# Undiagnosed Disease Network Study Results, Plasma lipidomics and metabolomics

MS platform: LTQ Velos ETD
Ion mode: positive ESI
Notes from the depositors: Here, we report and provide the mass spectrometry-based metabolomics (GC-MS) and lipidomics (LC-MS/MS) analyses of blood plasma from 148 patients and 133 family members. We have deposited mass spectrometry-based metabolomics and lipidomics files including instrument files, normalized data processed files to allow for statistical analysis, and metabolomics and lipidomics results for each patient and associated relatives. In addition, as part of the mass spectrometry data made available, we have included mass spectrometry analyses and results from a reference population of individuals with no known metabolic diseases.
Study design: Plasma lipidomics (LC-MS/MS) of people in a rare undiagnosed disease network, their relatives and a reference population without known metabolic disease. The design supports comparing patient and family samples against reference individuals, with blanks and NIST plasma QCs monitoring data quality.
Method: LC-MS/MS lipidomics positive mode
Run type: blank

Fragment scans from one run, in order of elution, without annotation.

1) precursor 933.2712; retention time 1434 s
strong (>30%): 311.311 846.263 873.997 915.823 916.879
medium (5-30%): 283.222 624.606 634.730 677.742 749.451 771.389 772.176 818.426 844.855 871.484 896.271 897.693 898.766 899.934 901.754 917.803 922.360

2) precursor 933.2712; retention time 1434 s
strong (>30%): 771.105 845.196 872.808 914.940 915.848
medium (5-30%): 309.345 311.372 633.357 661.764 683.061 757.165 773.584 803.712 847.809 856.929 873.780 874.892 875.699 897.052 897.823 906.072 916.848

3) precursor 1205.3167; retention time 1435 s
strong (>30%): 281.060 284.978 325.118 327.054 340.999 355.214 355.998 371.231 372.181 373.182 429.200 431.034 445.200 446.312 447.232 503.173 1117.878 1118.922 1171.344 1187.945
medium (5-30%): 359.174 984.870

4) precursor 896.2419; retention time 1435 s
strong (>30%): 355.033 356.099 357.079 429.105 430.139 431.114 432.139 433.124
medium (5-30%): 281.027 283.137 341.131 342.077 343.020 344.087 358.091 359.079 505.121 877.972 878.859
weak (<5%): 269.073 345.085 361.102

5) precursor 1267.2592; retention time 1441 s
strong (>30%): 1051.544 1180.013 1208.068 1231.527 1232.944 1250.184
medium (5-30%): 605.598 827.769 864.913 867.713 880.055 907.852 992.393 1128.479 1129.313 1152.094 1180.984 1183.780 1208.837 1211.348 1216.274 1251.042

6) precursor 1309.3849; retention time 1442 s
strong (>30%): 355.134 429.157 1222.198 1259.259 1260.248 1261.330 1275.453
medium (5-30%): 281.087 357.092 371.117 503.157 504.200 599.602 767.824 968.903 1133.981 1147.855 1201.115 1220.211 1271.861 1293.554 1309.399

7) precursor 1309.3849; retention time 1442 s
strong (>30%): 355.148 356.177 429.344 430.304 1221.159 1258.797 1259.854 1260.465 1274.239 1309.382
medium (5-30%): 281.091 325.056 340.913 341.914 371.151 445.205 503.138 1087.082 1147.152 1195.043 1220.076 1243.948

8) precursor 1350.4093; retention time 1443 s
strong (>30%): 1247.245 1263.302 1333.005 1334.125 1335.551
medium (5-30%): 430.228 658.622 673.445 751.609 872.309 1008.691 1094.836 1100.845 1106.588 1140.556 1158.946 1189.112 1265.589 1275.729 1282.732 1306.899 1321.220

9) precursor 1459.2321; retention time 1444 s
strong (>30%): 1161.048 1235.166 1249.182 1323.132 1337.288 1353.327 1372.085 1411.283 1425.390 1427.294
medium (5-30%): 609.097 801.347 1101.192 1146.206 1262.850 1283.189 1322.327 1397.974 1400.098 1403.207 1410.548 1449.534

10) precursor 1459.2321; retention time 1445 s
strong (>30%): 1336.038 1410.089
medium (5-30%): 1234.167 1248.241 1262.324 1321.301 1322.201 1336.776 1351.624 1352.276 1423.718 1424.384 1426.354 1442.181
weak (<5%): 1334.290 1371.135 1425.695 1441.270

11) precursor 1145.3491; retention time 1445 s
strong (>30%): 267.097 281.024 341.079 355.097 356.180 357.109 371.162 372.091 373.144 429.240 430.176 445.232 446.205 447.239 519.312 1058.106
medium (5-30%): 297.246 325.147 343.173 503.247 1127.608 1128.347

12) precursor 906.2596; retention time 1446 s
strong (>30%): 149.045 221.085 225.044 281.052 299.062 341.019 355.071 359.029 429.089
medium (5-30%): 147.066 167.056 207.033 239.095 267.000 285.010 344.977 400.986 415.038 418.996 475.004
weak (<5%): 295.104 326.966
